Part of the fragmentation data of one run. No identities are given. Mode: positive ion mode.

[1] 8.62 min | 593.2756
#	m/z	相対強度
1	147.121	8.9
2	153.134	11.1
3	179.176	11.3
4	277.185	8.3
5	345.197	9.1
6	375.204	10.7
7	379.154	8.0
8	459.214	9.8
9	461.232	21.1
10	475.319	8.2
11	525.327	8.7
12	533.183	8.3
13	533.253	44.1
14	534.258	18.7
15	535.212	8.7
16	545.250	12.0
17	557.404	8.9
18	593.273	100.0

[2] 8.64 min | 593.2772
#	m/z	相対強度
1	125.095	3.6
2	167.054	4.0
3	433.238	3.9
4	446.205	3.6
5	447.254	4.1
6	459.228	4.3
7	460.225	13.5
8	491.250	7.3
9	492.254	3.5
10	505.220	6.7
11	533.254	19.3
12	534.254	14.0
13	547.219	4.8
14	559.262	3.8
15	561.235	4.2
16	564.248	4.2
17	591.402	3.6
18	593.274	100.0

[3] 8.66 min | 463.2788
#	m/z	相対強度
1	123.122	100.0
2	125.133	62.5
3	156.918	71.9
4	189.160	67.2
5	288.275	57.8
6	299.152	57.8
7	307.135	78.2
8	310.878	62.5
9	351.295	54.7
10	387.168	65.6
11	394.226	61.0
12	396.314	56.3
13	405.812	59.4
14	460.275	54.7
15	461.275	89.1
16	461.326	90.6

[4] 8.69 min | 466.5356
#	m/z	相対強度
1	113.021	4.8
2	120.087	4.9
3	148.088	5.5
4	179.069	5.5
5	190.026	5.1
6	213.252	4.7
7	242.285	4.7
8	264.252	4.7
9	288.917	4.4
10	312.164	4.6
11	322.209	4.4
12	334.033	5.3
13	382.829	5.1
14	463.277	4.5
15	464.284	5.1
16	464.314	5.7
17	464.430	4.7
18	466.535	100.0

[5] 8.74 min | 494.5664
#	m/z	相対強度
1	133.083	5.5
2	166.088	6.8
3	176.072	6.7
4	179.962	6.8
5	214.993	5.8
6	226.949	5.7
7	233.084	5.9
8	288.927	13.0
9	322.194	5.5
10	339.177	5.5
11	373.205	8.6
12	423.086	5.7
13	449.193	5.7
14	455.313	6.1
15	463.272	6.1
16	489.300	6.2
17	492.551	6.2
18	494.564	100.0

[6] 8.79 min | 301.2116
#	m/z	相対強度
1	117.083	3.3
2	124.127	3.6
3	149.061	3.5
4	153.090	3.2
5	195.124	4.1
6	201.187	3.4
7	222.227	3.5
8	231.155	3.2
9	239.234	5.5
10	240.244	5.2
11	249.174	3.8
12	257.245	17.4
13	258.250	17.1
14	259.255	11.3
15	274.109	3.4
16	299.181	4.2
17	299.310	3.8
18	301.211	100.0

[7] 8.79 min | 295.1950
#	m/z	相対強度
1	95.088	7.3
2	111.116	11.0
3	113.142	8.2
4	123.115	7.4
5	124.109	8.4
6	125.151	6.6
7	131.080	8.6
8	137.130	6.2
9	139.143	6.7
10	153.842	6.6
11	155.041	6.2
12	157.105	6.9
13	157.160	7.5
14	207.181	7.1
15	239.236	33.3
16	257.246	100.0
17	293.208	8.8
18	295.192	15.0

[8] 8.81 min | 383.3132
#	m/z	相対強度
1	95.088	6.3
2	114.001	5.7
3	121.110	5.5
4	147.121	5.8
5	168.100	5.5
6	187.143	6.3
7	225.117	6.4
8	295.195	39.2
9	301.210	6.7
10	304.268	5.7
11	306.215	5.7
12	313.171	5.8
13	313.203	13.6
14	314.225	5.5
15	324.339	5.5
16	331.220	9.1
17	380.292	8.9
18	383.312	100.0

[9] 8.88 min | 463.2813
#	m/z	相対強度
1	163.987	63.7
2	182.984	78.8
3	183.208	62.1
4	199.056	59.1
5	246.977	92.5
6	259.909	53.0
7	327.144	57.6
8	334.204	54.5
9	342.172	57.6
10	351.203	100.0
11	393.254	63.7
12	394.301	77.3
13	422.830	65.2
14	423.186	57.6
15	430.294	80.3
16	435.803	56.1
17	438.891	68.2
18	461.340	68.2

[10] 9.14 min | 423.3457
#	m/z	相対強度
1	161.096	7.8
2	165.023	7.0
3	191.177	7.9
4	205.196	17.0
5	212.866	9.4
6	220.928	9.1
7	221.933	7.2
8	229.118	7.4
9	278.310	8.5
10	288.922	15.5
11	291.192	7.2
12	324.320	7.6
13	335.183	7.9
14	338.130	10.2
15	353.073	8.3
16	358.151	7.9
17	359.236	7.4
18	423.344	100.0

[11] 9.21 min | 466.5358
#	m/z	相対強度
1	137.089	4.6
2	147.119	4.2
3	159.964	3.4
4	177.157	4.1
5	214.253	5.5
6	221.195	3.5
7	243.287	4.9
8	322.352	3.8
9	330.905	6.9
10	339.247	5.5
11	351.691	3.7
12	365.157	4.8
13	368.305	3.9
14	379.066	3.7
15	400.274	3.8
16	463.304	6.5
17	463.770	5.0
18	466.533	100.0

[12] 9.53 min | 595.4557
#	m/z	相対強度
1	136.178	11.2
2	173.088	9.4
3	192.995	10.8
4	226.963	10.3
5	243.135	10.8
6	320.867	10.6
7	388.849	13.7
8	391.826	10.1
9	401.940	10.3
10	451.060	10.1
11	458.837	13.5
12	504.298	9.9
13	557.080	10.8
14	563.404	14.2
15	567.216	12.1
16	593.415	9.7
17	593.510	11.7
18	595.458	100.0

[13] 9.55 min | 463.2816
#	m/z	相対強度
1	199.123	100.0
2	205.130	67.9
3	220.134	80.4
4	261.133	69.7
5	328.942	69.7
6	329.206	67.9
7	338.119	73.2
8	382.300	75.0
9	385.181	62.5
10	391.204	64.3
11	395.910	92.8
12	396.120	83.9
13	398.321	78.6
14	403.322	67.9
15	403.802	87.5
16	424.255	69.7
17	428.354	64.3
18	461.309	66.1

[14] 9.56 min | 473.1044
#	m/z	相対強度
1	116.053	22.7
2	128.145	12.9
3	172.114	36.5
4	172.147	10.1
5	173.122	6.7
6	212.988	8.0
7	226.942	9.1
8	269.035	9.9
9	270.025	7.1
10	295.021	11.0
11	321.234	8.4
12	350.147	7.3
13	395.158	8.6
14	453.358	7.1
15	471.024	7.1
16	471.103	100.0
17	471.280	13.4
18	473.104	71.7

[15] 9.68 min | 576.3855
#	m/z	相対強度
1	232.131	7.0
2	244.154	7.8
3	263.127	9.2
4	281.209	6.8
5	305.961	6.6
6	321.074	6.5
7	334.212	6.8
8	353.893	8.5
9	377.216	7.3
10	441.889	6.8
11	442.911	7.1
12	463.368	8.2
13	493.271	8.1
14	533.243	6.6
15	566.889	8.2
16	573.389	8.1
17	574.399	17.2
18	576.386	100.0

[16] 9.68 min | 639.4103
#	m/z	相対強度
1	226.954	9.6
2	449.271	6.8
3	487.186	6.8
4	499.204	6.0
5	503.245	8.8
6	504.219	6.9
7	522.314	5.8
8	549.291	15.9
9	559.272	30.4
10	560.271	24.6
11	580.302	7.8
12	587.268	17.0
13	592.291	6.6
14	606.279	6.4
15	619.297	18.0
16	620.294	6.0
17	637.302	100.0
18	639.403	16.0

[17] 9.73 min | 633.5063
#	m/z	相対強度
1	221.113	30.2
2	226.948	13.8
3	407.222	10.2
4	430.910	17.0
5	472.224	11.2
6	476.262	10.5
7	485.232	11.1
8	486.232	10.0
9	499.214	22.5
10	503.241	21.2
11	515.235	11.1
12	531.233	17.5
13	549.285	19.4
14	559.270	100.0
15	560.270	16.1
16	587.268	40.3
17	619.291	36.7
18	633.497	18.6

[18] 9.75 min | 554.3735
#	m/z	相対強度
1	177.128	10.9
2	185.136	9.8
3	210.111	9.0
4	232.134	9.4
5	243.185	10.0
6	259.941	9.6
7	271.273	10.2
8	325.199	11.9
9	420.892	15.1
10	453.207	9.8
11	467.808	9.2
12	525.309	10.4
13	547.162	10.9
14	551.363	22.0
15	551.551	11.3
16	551.898	12.8
17	552.367	17.5
18	554.374	100.0

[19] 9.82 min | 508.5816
#	m/z	相対強度
1	200.868	10.7
2	229.070	8.7
3	234.085	9.1
4	245.228	7.4
5	270.312	7.4
6	271.316	8.1
7	284.298	7.6
8	306.894	7.4
9	329.235	7.4
10	337.147	7.2
11	359.203	7.8
12	371.166	7.2
13	409.219	9.9
14	438.251	8.1
15	465.336	7.8
16	466.062	10.5
17	506.554	7.8
18	508.581	100.0

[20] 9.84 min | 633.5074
#	m/z	相対強度
1	152.839	12.3
2	158.964	22.5
3	179.106	21.0
4	180.115	19.4
5	193.086	17.1
6	221.115	100.0
7	222.114	20.7
8	226.952	49.9
9	275.194	11.6
10	304.278	16.9
11	305.207	42.8
12	307.222	29.2
13	362.924	13.2
14	461.394	42.1
15	587.504	12.3
16	598.901	12.1
17	618.457	11.6
18	633.508	22.1

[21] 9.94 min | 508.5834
#	m/z	相対強度
1	132.989	5.8
2	133.083	7.0
3	184.886	11.4
4	226.948	11.7
5	246.092	7.3
6	306.905	8.2
7	307.903	6.2
8	323.221	8.4
9	332.177	7.0
10	410.016	7.5
11	439.166	7.0
12	440.860	6.2
13	441.330	10.8
14	442.328	8.4
15	442.860	7.5
16	443.342	11.1
17	506.350	10.8
18	508.583	100.0

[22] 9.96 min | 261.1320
#	m/z	相対強度
1	124.971	6.1
2	146.003	6.6
3	212.770	7.0
4	217.147	6.0
5	222.969	7.3
6	259.181	5.2
7	259.277	5.4
8	261.131	100.0

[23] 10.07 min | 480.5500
#	m/z	相対強度
1	140.067	6.8
2	226.957	8.7
3	249.193	8.1
4	254.143	6.8
5	255.083	5.9
6	271.135	8.1
7	339.159	6.5
8	346.880	6.3
9	437.103	6.5
10	442.334	6.8
11	444.797	6.7
12	469.686	8.6
13	477.312	7.0
14	478.241	13.5
15	478.311	6.5
16	478.548	7.0
17	478.780	6.5
18	480.549	100.0

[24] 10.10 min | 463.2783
#	m/z	相対強度
1	158.961	76.5
2	214.259	86.3
3	226.955	80.4
4	242.285	94.1
5	289.192	100.0
6	327.932	78.4
7	333.048	74.5
8	343.192	70.6
9	347.208	72.5
10	362.913	68.6
11	379.240	68.6
12	393.297	86.3
13	405.115	86.3
14	420.765	76.5
15	421.443	86.3
16	422.343	82.4
17	452.241	84.3
18	461.202	72.5

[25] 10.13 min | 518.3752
#	m/z	相対強度
1	54.938	29.2
2	124.051	29.2
3	171.086	37.7
4	175.031	33.1
5	268.302	30.5
6	305.125	90.1
7	361.190	85.4
8	362.184	48.3
9	417.256	49.0
10	418.255	41.1
11	429.324	34.4
12	433.069	32.4
13	473.309	86.1
14	474.324	100.0
15	514.472	37.1
16	515.294	36.4
17	516.343	29.8
18	516.411	33.8

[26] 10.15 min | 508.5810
#	m/z	相対強度
1	143.082	7.2
2	154.089	7.7
3	169.087	7.2
4	179.080	6.4
5	226.951	6.3
6	242.283	6.0
7	256.300	7.4
8	284.329	8.0
9	286.043	6.3
10	308.882	7.6
11	311.318	6.8
12	338.662	6.4
13	343.119	6.6
14	441.317	7.4
15	464.521	6.0
16	502.866	6.6
17	506.353	6.4
18	508.582	100.0

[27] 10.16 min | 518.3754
#	m/z	相対強度
1	133.088	32.6
2	170.062	32.6
3	240.749	27.9
4	242.925	27.3
5	251.075	27.9
6	270.320	44.8
7	305.129	26.7
8	305.206	29.7
9	337.846	27.3
10	361.193	32.6
11	381.301	27.9
12	382.830	33.7
13	451.374	76.8
14	452.393	39.0
15	473.319	100.0
16	474.320	45.3
17	474.496	26.2
18	516.411	28.5

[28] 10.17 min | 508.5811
#	m/z	相対強度
1	158.964	5.6
2	184.887	5.7
3	226.952	5.4
4	232.125	5.9
5	243.114	8.5
6	256.295	6.2
7	298.172	7.3
8	306.883	7.3
9	347.783	7.1
10	371.168	7.1
11	381.169	5.7
12	412.281	7.1
13	437.782	7.9
14	438.232	6.8
15	453.775	5.6
16	461.062	6.2
17	471.254	5.6
18	508.581	100.0

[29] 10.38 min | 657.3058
#	m/z	相対強度
1	200.947	8.5
2	226.951	5.4
3	260.137	5.1
4	261.143	27.6
5	262.155	8.0
6	320.865	6.1
7	331.225	5.5
8	332.226	12.6
9	333.239	4.8
10	334.266	4.9
11	365.263	4.9
12	456.831	7.0
13	525.820	5.8
14	539.234	6.4
15	585.272	9.3
16	613.514	11.0
17	615.529	5.2
18	657.305	100.0

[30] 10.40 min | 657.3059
#	m/z	相対強度
1	158.963	3.6
2	220.140	5.8
3	233.151	2.5
4	252.879	2.5
5	261.147	13.4
6	262.152	3.8
7	332.233	3.3
8	456.831	4.0
9	469.193	4.4
10	483.215	3.0
11	524.831	4.4
12	539.234	5.2
13	540.249	2.7
14	585.284	4.7
15	586.291	2.7
16	612.503	2.7
17	613.514	7.7
18	657.303	100.0

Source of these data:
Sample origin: Cyanobacteria
MS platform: maXis
Preparation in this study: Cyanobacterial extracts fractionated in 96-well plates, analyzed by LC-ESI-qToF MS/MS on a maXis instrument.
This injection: method: LC-ESI-qToF MS/MS, maXis
Data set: Cyanobacteria
Repository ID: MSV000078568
